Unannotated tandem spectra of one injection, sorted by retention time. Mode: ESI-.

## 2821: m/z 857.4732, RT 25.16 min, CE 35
| m/z | rel. int. |
|---|---|
| 841.497 | 5 |
| 840.556 | 38 |
| 839.532 | 75 |
| 822.618 | 12 |
| 821.532 | 28 |
| 711.503 | 10 |
| 598.397 | 28 |
| 597.418 | 100 |
| 579.381 | 10 |
| 501.357 | 6 |
| 500.368 | 9 |
| 482.463 | 12 |
| 451.249 | 6 |
| 354.368 | 6 |

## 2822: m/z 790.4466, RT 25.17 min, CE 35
| m/z | rel. int. |
|---|---|
| 772.492 | 100 |
| 771.513 | 11 |
| 728.564 | 2 |
| 644.474 | 10 |
| 600.475 | 6 |
| 549.412 | 2 |
| 531.427 | 97 |
| 513.344 | 8 |
| 420.323 | 2 |
| 403.379 | 8 |
| 386.327 | 15 |
| 385.266 | 4 |
| 341.217 | 4 |
| 257.252 | 11 |

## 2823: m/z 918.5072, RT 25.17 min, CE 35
| m/z | rel. int. |
|---|---|
| 901.599 | 32 |
| 900.560 | 100 |
| 899.673 | 6 |
| 883.538 | 5 |
| 878.276 | 14 |
| 803.556 | 24 |
| 786.557 | 9 |
| 742.485 | 4 |
| 576.367 | 5 |
| 469.300 | 10 |
| 451.310 | 5 |
| 394.365 | 6 |
| 354.301 | 12 |
| 336.294 | 4 |

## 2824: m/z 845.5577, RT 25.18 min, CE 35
| m/z | rel. int. |
|---|---|
| 827.364 | 34 |
| 815.721 | 13 |
| 814.219 | 67 |
| 805.016 | 12 |
| 801.440 | 73 |
| 796.467 | 10 |
| 793.115 | 19 |
| 747.478 | 100 |
| 732.195 | 8 |
| 723.372 | 9 |
| 618.229 | 27 |
| 471.082 | 19 |
| 459.162 | 15 |
| 420.237 | 27 |

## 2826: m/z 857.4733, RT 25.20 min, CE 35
| m/z | rel. int. |
|---|---|
| 840.562 | 15 |
| 839.513 | 92 |
| 821.553 | 30 |
| 726.529 | 3 |
| 711.538 | 14 |
| 710.480 | 4 |
| 600.483 | 6 |
| 597.413 | 100 |
| 579.468 | 13 |
| 561.458 | 3 |
| 500.394 | 9 |
| 482.372 | 17 |
| 451.271 | 5 |
| 354.423 | 7 |

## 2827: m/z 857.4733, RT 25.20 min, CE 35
| m/z | rel. int. |
|---|---|
| 841.540 | 6 |
| 840.535 | 38 |
| 839.527 | 83 |
| 822.516 | 13 |
| 821.502 | 28 |
| 712.512 | 6 |
| 711.461 | 14 |
| 598.458 | 27 |
| 597.412 | 100 |
| 579.336 | 11 |
| 500.473 | 9 |
| 483.401 | 7 |
| 482.399 | 15 |
| 354.282 | 8 |

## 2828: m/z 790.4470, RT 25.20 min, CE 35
| m/z | rel. int. |
|---|---|
| 772.518 | 100 |
| 771.415 | 10 |
| 728.407 | 2 |
| 662.627 | 2 |
| 644.464 | 11 |
| 626.407 | 4 |
| 600.596 | 8 |
| 531.336 | 96 |
| 513.308 | 11 |
| 403.340 | 9 |
| 386.422 | 14 |
| 385.115 | 6 |
| 341.266 | 3 |
| 257.181 | 12 |

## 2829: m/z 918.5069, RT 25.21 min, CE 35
| m/z | rel. int. |
|---|---|
| 901.507 | 30 |
| 900.486 | 100 |
| 883.605 | 4 |
| 878.231 | 16 |
| 865.524 | 6 |
| 803.674 | 24 |
| 786.525 | 7 |
| 742.437 | 4 |
| 677.541 | 3 |
| 576.457 | 3 |
| 469.367 | 9 |
| 451.334 | 4 |
| 394.411 | 6 |
| 354.362 | 13 |

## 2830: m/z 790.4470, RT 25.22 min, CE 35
| m/z | rel. int. |
|---|---|
| 773.475 | 40 |
| 772.514 | 100 |
| 645.565 | 4 |
| 644.406 | 13 |
| 626.479 | 4 |
| 600.500 | 6 |
| 532.388 | 26 |
| 531.351 | 94 |
| 514.413 | 4 |
| 513.381 | 12 |
| 403.399 | 10 |
| 386.316 | 18 |
| 385.254 | 4 |
| 257.140 | 12 |

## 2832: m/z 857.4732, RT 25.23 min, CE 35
| m/z | rel. int. |
|---|---|
| 841.479 | 5 |
| 840.525 | 44 |
| 839.527 | 81 |
| 822.484 | 15 |
| 821.492 | 24 |
| 711.529 | 13 |
| 600.468 | 5 |
| 598.546 | 26 |
| 597.429 | 100 |
| 579.389 | 8 |
| 500.333 | 9 |
| 483.420 | 5 |
| 482.438 | 13 |
| 354.280 | 8 |

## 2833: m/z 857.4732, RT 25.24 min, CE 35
| m/z | rel. int. |
|---|---|
| 841.538 | 42 |
| 840.521 | 100 |
| 823.570 | 10 |
| 822.524 | 33 |
| 712.479 | 14 |
| 599.410 | 17 |
| 598.409 | 84 |
| 597.416 | 38 |
| 580.422 | 7 |
| 501.393 | 10 |
| 483.441 | 10 |
| 482.393 | 8 |
| 355.332 | 5 |
| 354.285 | 7 |

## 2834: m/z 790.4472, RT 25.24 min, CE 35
| m/z | rel. int. |
|---|---|
| 773.452 | 36 |
| 772.486 | 100 |
| 645.467 | 3 |
| 644.395 | 12 |
| 626.553 | 4 |
| 600.557 | 6 |
| 532.421 | 25 |
| 531.327 | 94 |
| 513.314 | 12 |
| 403.213 | 11 |
| 386.297 | 17 |
| 385.138 | 7 |
| 341.370 | 4 |
| 257.156 | 10 |

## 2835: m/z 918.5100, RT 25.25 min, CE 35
| m/z | rel. int. |
|---|---|
| 901.607 | 30 |
| 900.482 | 100 |
| 883.585 | 4 |
| 878.303 | 15 |
| 865.544 | 11 |
| 853.920 | 4 |
| 803.559 | 27 |
| 786.374 | 12 |
| 742.580 | 6 |
| 576.547 | 5 |
| 469.282 | 9 |
| 451.203 | 4 |
| 394.404 | 4 |
| 354.268 | 14 |

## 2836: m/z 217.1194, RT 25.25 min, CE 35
| m/z | rel. int. |
|---|---|
| 199.020 | 2 |
| 187.088 | 100 |

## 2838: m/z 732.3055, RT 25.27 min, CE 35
| m/z | rel. int. |
|---|---|
| 714.349 | 100 |
| 696.277 | 5 |
| 467.315 | 9 |
| 449.192 | 2 |
| 387.220 | 1 |
| 369.275 | 6 |

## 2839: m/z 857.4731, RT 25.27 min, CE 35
| m/z | rel. int. |
|---|---|
| 841.472 | 44 |
| 840.494 | 100 |
| 823.599 | 13 |
| 822.463 | 31 |
| 712.568 | 13 |
| 711.536 | 8 |
| 599.447 | 16 |
| 598.441 | 90 |
| 597.421 | 37 |
| 580.395 | 7 |
| 501.422 | 7 |
| 483.402 | 11 |
| 482.330 | 6 |
| 355.290 | 7 |

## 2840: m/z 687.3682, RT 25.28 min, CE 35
| m/z | rel. int. |
|---|---|
| 670.426 | 100 |
| 669.384 | 44 |
| 657.570 | 65 |
| 625.531 | 11 |
| 600.464 | 16 |
| 582.439 | 18 |
| 357.348 | 16 |
| 346.287 | 16 |
| 340.338 | 10 |
| 328.251 | 66 |
| 298.230 | 29 |
| 266.237 | 8 |
| 243.094 | 11 |
| 241.145 | 11 |

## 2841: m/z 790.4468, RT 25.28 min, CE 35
| m/z | rel. int. |
|---|---|
| 773.487 | 58 |
| 772.496 | 96 |
| 645.601 | 4 |
| 644.454 | 11 |
| 600.448 | 7 |
| 532.389 | 31 |
| 531.317 | 100 |
| 514.426 | 4 |
| 513.332 | 10 |
| 403.299 | 10 |
| 387.353 | 5 |
| 386.292 | 17 |
| 385.231 | 7 |
| 257.176 | 13 |

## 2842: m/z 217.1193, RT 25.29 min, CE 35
| m/z | rel. int. |
|---|---|
| 199.118 | 2 |
| 187.078 | 100 |

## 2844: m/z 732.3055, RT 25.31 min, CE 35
| m/z | rel. int. |
|---|---|
| 714.339 | 100 |
| 696.330 | 5 |
| 670.154 | 1 |
| 467.244 | 9 |
| 449.310 | 1 |
| 387.373 | 1 |
| 369.285 | 6 |

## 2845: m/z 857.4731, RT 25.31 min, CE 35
| m/z | rel. int. |
|---|---|
| 841.525 | 45 |
| 840.534 | 100 |
| 823.493 | 12 |
| 822.516 | 33 |
| 727.463 | 6 |
| 712.425 | 13 |
| 599.420 | 18 |
| 598.416 | 93 |
| 597.483 | 37 |
| 580.371 | 7 |
| 501.395 | 8 |
| 483.412 | 12 |
| 482.417 | 7 |
| 354.363 | 6 |

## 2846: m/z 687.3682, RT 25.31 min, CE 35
| m/z | rel. int. |
|---|---|
| 670.475 | 100 |
| 669.378 | 37 |
| 657.538 | 65 |
| 625.546 | 10 |
| 600.384 | 16 |
| 582.361 | 22 |
| 357.379 | 12 |
| 346.349 | 15 |
| 340.399 | 9 |
| 328.185 | 61 |
| 298.216 | 18 |
| 266.147 | 10 |
| 243.178 | 12 |
| 241.133 | 14 |

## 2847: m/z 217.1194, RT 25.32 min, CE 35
| m/z | rel. int. |
|---|---|
| 199.141 | 1 |
| 187.077 | 100 |

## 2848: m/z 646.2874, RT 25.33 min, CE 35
| m/z | rel. int. |
|---|---|
| 628.246 | 4 |
| 602.321 | 100 |
| 558.401 | 22 |
| 409.358 | 2 |
| 403.278 | 2 |

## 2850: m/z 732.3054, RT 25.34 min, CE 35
| m/z | rel. int. |
|---|---|
| 714.393 | 100 |
| 696.359 | 5 |
| 467.216 | 10 |
| 449.166 | 1 |
| 387.203 | 1 |
| 369.253 | 7 |

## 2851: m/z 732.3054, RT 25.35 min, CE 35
| m/z | rel. int. |
|---|---|
| 715.365 | 36 |
| 714.359 | 100 |
| 697.361 | 2 |
| 696.274 | 6 |
| 670.486 | 1 |
| 468.351 | 2 |
| 467.281 | 9 |
| 449.203 | 1 |
| 387.244 | 1 |
| 370.350 | 1 |
| 369.250 | 6 |

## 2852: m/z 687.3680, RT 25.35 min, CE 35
| m/z | rel. int. |
|---|---|
| 670.378 | 100 |
| 669.379 | 43 |
| 657.432 | 60 |
| 625.475 | 8 |
| 600.472 | 23 |
| 582.341 | 25 |
| 357.209 | 14 |
| 346.315 | 10 |
| 340.261 | 8 |
| 328.172 | 61 |
| 298.235 | 16 |
| 266.279 | 7 |
| 243.195 | 9 |
| 241.074 | 10 |

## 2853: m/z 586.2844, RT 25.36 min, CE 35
| m/z | rel. int. |
|---|---|
| 569.392 | 31 |
| 568.336 | 100 |
| 555.469 | 6 |
| 551.342 | 3 |
| 498.335 | 2 |
| 496.333 | 5 |
| 471.410 | 19 |
| 439.267 | 2 |
| 343.334 | 4 |
| 342.201 | 2 |
| 325.160 | 13 |
| 260.243 | 2 |
| 242.089 | 33 |
| 224.086 | 10 |

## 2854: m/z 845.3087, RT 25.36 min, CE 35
| m/z | rel. int. |
|---|---|
| 827.298 | 17 |
| 813.813 | 4 |
| 747.404 | 100 |
| 729.465 | 3 |
| 618.307 | 33 |
| 600.249 | 9 |
| 588.399 | 2 |
| 556.377 | 2 |
| 507.441 | 4 |
| 489.363 | 8 |
| 471.341 | 34 |
| 459.303 | 18 |
| 427.388 | 5 |
| 420.290 | 13 |

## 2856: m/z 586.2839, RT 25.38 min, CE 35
| m/z | rel. int. |
|---|---|
| 569.352 | 28 |
| 568.320 | 100 |
| 555.515 | 3 |
| 551.486 | 3 |
| 550.616 | 2 |
| 496.416 | 2 |
| 471.335 | 18 |
| 439.333 | 2 |
| 343.330 | 3 |
| 325.225 | 12 |
| 242.052 | 34 |
| 228.238 | 5 |
| 224.107 | 10 |
| 209.157 | 2 |

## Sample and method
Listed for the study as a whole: food metagenome, blank sample
Acquired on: LTQ-FT (Thermo Fisher Scientific)
This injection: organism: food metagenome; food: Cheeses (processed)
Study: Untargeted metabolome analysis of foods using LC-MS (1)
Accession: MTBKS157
